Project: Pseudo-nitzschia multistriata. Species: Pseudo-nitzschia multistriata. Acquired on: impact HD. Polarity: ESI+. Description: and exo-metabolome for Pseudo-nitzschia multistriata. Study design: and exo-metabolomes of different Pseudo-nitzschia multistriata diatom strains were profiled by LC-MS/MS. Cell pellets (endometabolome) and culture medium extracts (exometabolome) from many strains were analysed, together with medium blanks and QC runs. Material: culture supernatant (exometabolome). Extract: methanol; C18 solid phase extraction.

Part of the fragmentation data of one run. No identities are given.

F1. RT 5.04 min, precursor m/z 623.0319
Low abundance (up to 10%): 457.977 351.948 333.937 331.117 329.942 290.912 289.926 125.955
Less abundant (10 to 50%): 558.015 541.004 477.984 475.989 455.981 415.963 413.969 393.961 331.940
Abundant (over 50%): 623.032 540.003

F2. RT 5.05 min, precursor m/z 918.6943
Low abundance (up to 10%): 284.252 277.194 257.169 229.135 209.092 205.097 196.102 117.051
Less abundant (10 to 50%): 918.695 915.686 915.651 915.587 275.184 256.214 231.153 219.118 201.102 177.084 175.080 161.067 147.050 135.045 134.053 111.076 89.016
Abundant (over 50%): 283.246 255.212 133.050

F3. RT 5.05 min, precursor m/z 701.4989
Low abundance (up to 10%): 699.403 698.545 447.263 311.275 309.259 283.249 281.116 277.124 231.150 215.132 172.066 165.095 161.061 137.057 133.028 123.042 89.015 83.039
Less abundant (10 to 50%): 699.531 425.285 373.150 372.154 371.152 284.250 275.180 175.085 133.051
Abundant (over 50%): 701.499

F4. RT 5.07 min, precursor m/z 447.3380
Low abundance (up to 10%): 445.327 445.193 444.344 391.231 322.196 321.188 217.077 201.103 197.057 185.115 179.081 167.003 153.021 149.999 147.083 137.059 135.083 124.051 123.081 123.045 121.064 115.036 109.058 107.046 97.023 85.057
Less abundant (10 to 50%): 148.990
Abundant (over 50%): 447.337

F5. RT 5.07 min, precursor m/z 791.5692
Low abundance (up to 10%): 789.556 788.601 535.325 371.152 283.242 275.181 175.083 133.050
Abundant (over 50%): 791.568

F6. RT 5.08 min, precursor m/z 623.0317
Low abundance (up to 10%): 559.017 541.003 478.985 457.977 373.951 353.943 351.947 349.954 311.932 289.924 287.930 269.918
Less abundant (10 to 50%): 558.015 477.983 475.989 455.980 415.965 413.967 393.960 331.940
Abundant (over 50%): 623.033 540.003

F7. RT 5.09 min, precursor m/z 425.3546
Low abundance (up to 10%): 342.259 173.052 157.043 156.042 128.041 127.113 123.044 110.028 86.060 82.027 79.008 71.037
Less abundant (10 to 50%): 127.039 109.025 85.057 81.024
Abundant (over 50%): 155.038

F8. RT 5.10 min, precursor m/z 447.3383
Low abundance (up to 10%): 445.449 445.309 445.214 444.338 444.211 359.021 321.191 191.151 181.055 179.042 177.021 167.003 161.067 159.068 150.992 149.995 124.046 123.043 121.064 109.060 102.088
Less abundant (10 to 50%): 148.990
Abundant (over 50%): 447.337

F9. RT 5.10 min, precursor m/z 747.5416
Low abundance (up to 10%): 745.532 744.572 744.450 743.572 687.574 491.289 325.258 325.146 323.237 323.168 323.132 321.155 315.181 309.263 291.210 277.172 255.215 231.152 175.087 163.044 161.064 135.081 131.035 124.052 121.026 95.043 89.015
Abundant (over 50%): 747.541

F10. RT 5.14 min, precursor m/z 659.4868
Low abundance (up to 10%): 657.531 657.321 656.524 656.324 607.389 600.259 545.193 544.192 496.270 439.196 403.236 370.178 369.169 314.106 313.103 298.264 283.209 269.229 239.107 231.153 180.998 133.066 123.041
Less abundant (10 to 50%): 657.468 551.326 495.260 297.264
Abundant (over 50%): 659.487

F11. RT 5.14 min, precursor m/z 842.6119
Less abundant (10 to 50%): 796.551 795.547 738.512 737.503 680.464 679.461 621.416 503.311 371.228 331.197 313.185 312.282 291.199 273.168 269.229 215.120 186.097 157.090 115.036 99.039
Abundant (over 50%): 563.375 505.333 447.288 389.242 311.279 233.152 175.104 117.052

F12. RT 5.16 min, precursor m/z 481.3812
Low abundance (up to 10%): 479.245 341.253 254.161 149.098 124.049 121.066
Less abundant (10 to 50%): 253.158
Abundant (over 50%): 481.381

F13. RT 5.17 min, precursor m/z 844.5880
Low abundance (up to 10%): 842.645 795.553 738.514 680.468 679.462 622.424 545.367 506.331 447.286 389.242 371.232 331.195 311.279 291.199 269.230 233.154 215.121 157.089 157.073 99.038
Less abundant (10 to 50%): 737.505 621.417 563.375 505.329 186.096 175.104 117.053
Abundant (over 50%): 844.588

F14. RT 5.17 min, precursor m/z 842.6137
Less abundant (10 to 50%): 795.548 738.518 680.461 619.400 564.379 448.293 313.184 311.282 291.202 244.146 215.120 186.097 157.089 157.073 115.036 99.038 80.985
Abundant (over 50%): 737.504 679.462 621.419 563.374 505.328 447.288 389.242 269.229 233.153 175.104 117.053

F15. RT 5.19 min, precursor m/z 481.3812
Low abundance (up to 10%): 479.372 479.242 421.209 341.251 283.097 267.104 254.157 253.156 235.102 225.125 181.064 179.075 162.072 156.072 155.075 138.056 137.063 124.051 121.065 109.060 109.026 107.045 95.042
Abundant (over 50%): 481.381

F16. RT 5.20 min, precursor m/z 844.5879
Low abundance (up to 10%): 795.548 738.512 680.466 622.426 506.334 389.242 331.194 283.245 275.182 269.230 233.153 215.123 186.095 175.081 157.090 157.071 133.051 80.986
Less abundant (10 to 50%): 737.504 679.463 621.416 563.377 505.333 447.288 297.263 175.103 117.052
Abundant (over 50%): 844.588

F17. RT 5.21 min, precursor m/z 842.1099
Less abundant (10 to 50%): 827.631 795.550 737.506 680.463 331.198 309.263 291.201 275.183 244.144 231.152 186.097 177.085 157.090 157.072 133.050 115.035 99.039
Abundant (over 50%): 679.463 621.419 563.374 505.332 447.287 389.241 297.263 269.228 233.154 175.104 117.053

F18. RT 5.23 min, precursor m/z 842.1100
Less abundant (10 to 50%): 827.626 796.551 795.546 737.509 679.462 621.416 563.375 557.373 505.331 487.289 447.285 389.239 309.263 233.153 231.154 215.122 186.097 177.084 175.085 157.090 115.037 89.015
Abundant (over 50%): 297.264 275.181 269.229 175.103 133.050 117.052

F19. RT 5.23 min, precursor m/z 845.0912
Low abundance (up to 10%): 186.098
Less abundant (10 to 50%): 842.643 841.641 827.626 795.551 737.510 679.463 621.414 563.377 557.374 505.332 447.282 319.211 298.267 297.261 275.181 269.228 257.173 231.152 221.114 177.083 175.103 175.082 133.031 117.052 89.015
Abundant (over 50%): 845.091 133.050

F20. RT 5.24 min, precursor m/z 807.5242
Low abundance (up to 10%): 804.578 803.559 426.196 386.172 383.316 383.162 297.226 197.054 167.112 151.114 149.100 144.014 139.042
Less abundant (10 to 50%): 385.169 195.111
Abundant (over 50%): 805.585

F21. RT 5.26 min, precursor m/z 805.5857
Low abundance (up to 10%): 802.615 801.606 641.417 535.325 447.343 429.313 386.178 385.170 383.157 317.184 309.262 298.266 297.232 231.153 195.113 195.073 177.087 175.082 151.115 147.082 144.013 139.038 133.050 123.046 115.034 105.029
Less abundant (10 to 50%): 803.569
Abundant (over 50%): 805.585

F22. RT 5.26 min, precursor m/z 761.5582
Low abundance (up to 10%): 759.537 759.416 758.585 757.577 492.301 491.294 357.054 356.054 355.055 284.991 284.256 275.179 237.056 233.152 184.045 133.053 119.046 117.053 102.086
Abundant (over 50%): 761.559

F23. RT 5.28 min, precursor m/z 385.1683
Low abundance (up to 10%): 382.397 367.324 241.177 193.166 181.094 179.081 177.133 177.097 174.966 173.100 149.099 135.043 134.072 123.082 123.042 121.062 119.047 109.060 97.023 95.045 95.005 93.027 91.013 81.025
Less abundant (10 to 50%): 383.319 109.025 98.943
Abundant (over 50%): 385.168

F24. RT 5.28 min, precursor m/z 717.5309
Low abundance (up to 10%): 715.513 714.535 714.506 663.456 656.311 655.312 607.391 599.243 551.327 543.188 495.260 451.361 447.268 419.232 385.168 359.013 355.060 309.263 297.260 237.053 205.137 203.117 177.106 175.085 161.063 117.052 109.063
Abundant (over 50%): 717.530

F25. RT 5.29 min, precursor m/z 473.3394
Low abundance (up to 10%): 471.370 471.315 419.227 386.179 364.167 348.121 325.102 311.280 283.245 255.164 252.029 225.089 179.113 174.072 163.084 159.089 147.084 135.082 124.050 123.043 113.020 109.063 99.038
Less abundant (10 to 50%): 363.162 308.100 307.094 251.026
Abundant (over 50%): 473.339

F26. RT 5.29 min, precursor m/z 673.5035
Low abundance (up to 10%): 670.491 669.976 655.307 615.439 599.253 566.306 565.300 509.250 473.339 404.246 403.234 329.150 297.230 283.242 249.164 244.129 211.070 177.086 171.070 165.062 163.084 147.048 144.019 137.099 123.044 122.061
Less abundant (10 to 50%): 671.490
Abundant (over 50%): 673.503

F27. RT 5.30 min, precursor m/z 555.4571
Low abundance (up to 10%): 553.327 475.346 363.164
Less abundant (10 to 50%): 553.442 474.343 473.340
Abundant (over 50%): 555.457

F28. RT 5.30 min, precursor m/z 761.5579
Low abundance (up to 10%): 758.524 727.566 723.364 607.387 551.321 505.330 495.264 430.315 313.175 307.249 285.273 283.245 244.097 175.104 175.066 167.074 151.043 147.048 124.049 123.041 122.058
Less abundant (10 to 50%): 758.593 463.264 385.173 323.282 102.088
Abundant (over 50%): 761.557 759.546

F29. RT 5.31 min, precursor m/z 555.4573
Low abundance (up to 10%): 553.441 553.330 475.343 474.342 363.161 253.083
Less abundant (10 to 50%): 473.340
Abundant (over 50%): 555.457

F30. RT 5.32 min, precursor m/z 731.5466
Low abundance (up to 10%): 728.562 728.529 653.506 652.463 651.459 465.354 390.366 325.258 320.254 313.285 312.283 311.282 309.262 109.062
Less abundant (10 to 50%): 729.532 650.454 649.451
Abundant (over 50%): 731.546

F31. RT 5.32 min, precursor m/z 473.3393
Low abundance (up to 10%): 471.324 449.153 419.224 364.166 325.105 292.052 284.246 269.036 252.031 177.058 161.075 151.043 139.043 137.096 123.046 109.062 109.025 97.023 95.043 93.026 81.025 67.004
Less abundant (10 to 50%): 473.339 308.097 283.244
Abundant (over 50%): 363.161 307.094 251.027

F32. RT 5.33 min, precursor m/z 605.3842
Low abundance (up to 10%): 549.314 506.334 451.266 421.271 421.228 419.254 365.193 355.234 281.094 168.116 151.116 147.084 131.083 111.042
Less abundant (10 to 50%): 505.329 462.298 461.300 450.268 405.232 394.201 349.170 337.129 283.247 167.111 139.114 124.050
Abundant (over 50%): 449.263 393.196

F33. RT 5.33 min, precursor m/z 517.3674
Low abundance (up to 10%): 475.291 456.165 454.168 451.155 429.137 385.174 325.021 283.245 275.103 232.053 195.077 195.040 137.098 109.025
Less abundant (10 to 50%): 515.387 474.179 472.174 449.158 363.159 347.126 307.096 260.090 251.026 247.075 181.056 124.048 123.045
Abundant (over 50%): 517.369

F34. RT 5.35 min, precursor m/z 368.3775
Low abundance (up to 10%): 314.161 256.250 223.070 221.099 172.139 158.121 144.103 137.061 135.079 125.062 124.048 123.045 123.006 121.063 119.048 116.068 111.042 109.057 102.050 97.059 93.028 88.031 86.062 83.041 79.008
Abundant (over 50%): 368.378

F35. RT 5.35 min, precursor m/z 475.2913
Low abundance (up to 10%): 449.157 419.220 409.102 365.168 361.146 325.106 309.102 284.251 269.036 223.077 159.087 149.060 147.085 133.064 123.079 123.041 109.060 102.996 99.001 85.058
Less abundant (10 to 50%): 473.340 364.166 308.100 283.245 252.027
Abundant (over 50%): 363.161 307.094 251.027

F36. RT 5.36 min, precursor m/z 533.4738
Low abundance (up to 10%): 531.312 531.278 497.274 475.293 420.227 404.188 365.169 308.100 282.262 269.231 253.032 252.034 219.119 195.071 147.082 124.050 123.043 123.006 109.062 97.059 85.055
Less abundant (10 to 50%): 531.388 419.226 364.166 283.245 251.027
Abundant (over 50%): 363.160 307.094

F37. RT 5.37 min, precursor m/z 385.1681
Low abundance (up to 10%): 383.395 383.323 383.195 326.332 255.094 189.100 177.095 175.083 174.966 173.051 165.059 163.083 161.065 153.055 137.097 137.062 131.051 124.048 123.043 121.063 121.028 109.063 98.943 97.021
Less abundant (10 to 50%): 382.395
Abundant (over 50%): 385.169

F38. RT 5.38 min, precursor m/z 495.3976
Low abundance (up to 10%): 493.257 441.198 437.229 364.158 363.158 355.277 254.161 251.027 225.124 179.079 144.013 124.051 123.045 109.063 107.044 97.020
Less abundant (10 to 50%): 253.158
Abundant (over 50%): 495.398

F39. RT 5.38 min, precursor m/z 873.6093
Low abundance (up to 10%): 871.643 853.591 796.551 795.550 738.506 737.508 680.464 622.418 564.381 506.339 448.288 447.286 389.241 331.193 244.143 233.152 215.122 175.104 157.091 157.072 117.052 99.039
Less abundant (10 to 50%): 679.461 621.418 563.376 505.330 186.096
Abundant (over 50%): 873.609

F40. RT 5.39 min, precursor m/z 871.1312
Less abundant (10 to 50%): 854.601 853.591 738.513 680.467 622.421 561.360 448.293 389.241 331.198 313.186 291.200 273.171 215.124 186.097 157.090 157.073 115.037 99.039
Abundant (over 50%): 795.550 737.509 679.463 621.420 563.372 505.328 447.285 233.152 175.104 117.052

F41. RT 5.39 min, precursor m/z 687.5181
Low abundance (up to 10%): 684.466 684.395 607.419 606.425 553.403 385.170 325.260 323.129 312.283 310.265 309.268 305.144 297.266 297.225 225.085 223.108 193.132 181.130 173.125 124.049 115.072 115.044 83.041
Less abundant (10 to 50%): 685.558 685.506 685.432 605.426
Abundant (over 50%): 687.519

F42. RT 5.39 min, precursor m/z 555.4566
Low abundance (up to 10%): 553.281 552.445 523.433 474.348 419.234 403.175 363.160 329.155 308.098 251.026 157.089 149.064 147.085 139.038 137.060 137.024 133.045 125.055 125.019 124.050 123.042 123.007 119.046 95.045
Less abundant (10 to 50%): 553.441 553.334 473.338
Abundant (over 50%): 555.457

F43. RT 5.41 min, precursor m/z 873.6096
Low abundance (up to 10%): 853.596 795.548 738.512 737.503 680.471 622.420 506.334 448.288 447.284 390.245 355.057 331.195 255.136 244.144 233.152 215.123 186.097 157.089 157.074 99.039
Less abundant (10 to 50%): 679.462 621.418 563.378 505.330 389.241 175.104 117.052
Abundant (over 50%): 873.610

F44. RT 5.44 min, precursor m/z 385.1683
Low abundance (up to 10%): 383.398 383.311 382.423 299.048 225.017 174.964 163.080 153.058 151.077 142.905 137.061 127.039 125.025 124.052 123.046 116.956 109.061 109.025 98.944
Less abundant (10 to 50%): 383.172
Abundant (over 50%): 385.169

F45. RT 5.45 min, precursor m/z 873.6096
Low abundance (up to 10%): 871.681 870.686 854.595 853.595 796.547 795.553 738.511 737.507 680.470 622.422 621.421 505.328 355.059 331.194 291.202 233.153 215.123 157.090 157.071 99.038
Less abundant (10 to 50%): 679.460 563.377 447.286 389.241 186.097 175.105 117.052
Abundant (over 50%): 873.611

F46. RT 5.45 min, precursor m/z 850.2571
Low abundance (up to 10%): 846.627 445.109 429.082 300.041 297.068 283.243 239.074 224.041 167.024 133.051 117.052
Less abundant (10 to 50%): 467.401 373.090 372.093 371.090 361.016 360.018 359.016 358.060 357.055 356.058 311.279 299.044 284.992 223.042
Abundant (over 50%): 848.660 847.654 355.058

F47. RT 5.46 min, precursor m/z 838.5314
Low abundance (up to 10%): 467.402 297.265 283.243 177.098 168.118 153.058 152.121 150.103 137.059 135.081 125.060 123.079 111.041 110.065 107.045 95.043
Less abundant (10 to 50%): 196.115 167.113 151.115 149.099 139.041 109.061
Abundant (over 50%): 195.112

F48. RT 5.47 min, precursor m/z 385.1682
Low abundance (up to 10%): 383.394 383.173 327.326 326.329 250.986 237.092 229.978 171.086 142.903 139.076 137.101 122.069 111.003 109.062 107.040 98.941
Less abundant (10 to 50%): 382.394 123.044
Abundant (over 50%): 385.168

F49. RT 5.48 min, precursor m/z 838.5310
Low abundance (up to 10%): 835.611 467.404 385.168 325.257 311.279 298.270 297.225 284.251 277.198 269.228 177.082 150.108 147.084 137.061 125.058 123.081 117.056 111.079 111.042
Less abundant (10 to 50%): 297.263 196.114 167.113 151.117 149.099 139.040 109.061 95.042
Abundant (over 50%): 195.111

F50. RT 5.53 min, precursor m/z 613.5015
Low abundance (up to 10%): 611.338 610.511 419.230 385.170 123.043
Less abundant (10 to 50%): 611.486
Abundant (over 50%): 613.502

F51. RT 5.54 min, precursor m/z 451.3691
Low abundance (up to 10%): 449.374 449.288 449.241 448.340 413.201 399.398 395.180 351.166 209.051 199.070 197.126 169.052 163.081 151.116 141.058 137.099 133.067 124.052 123.039 121.063 111.075 109.061 107.046 97.024 88.067 83.041
Less abundant (10 to 50%): 123.080
Abundant (over 50%): 451.371
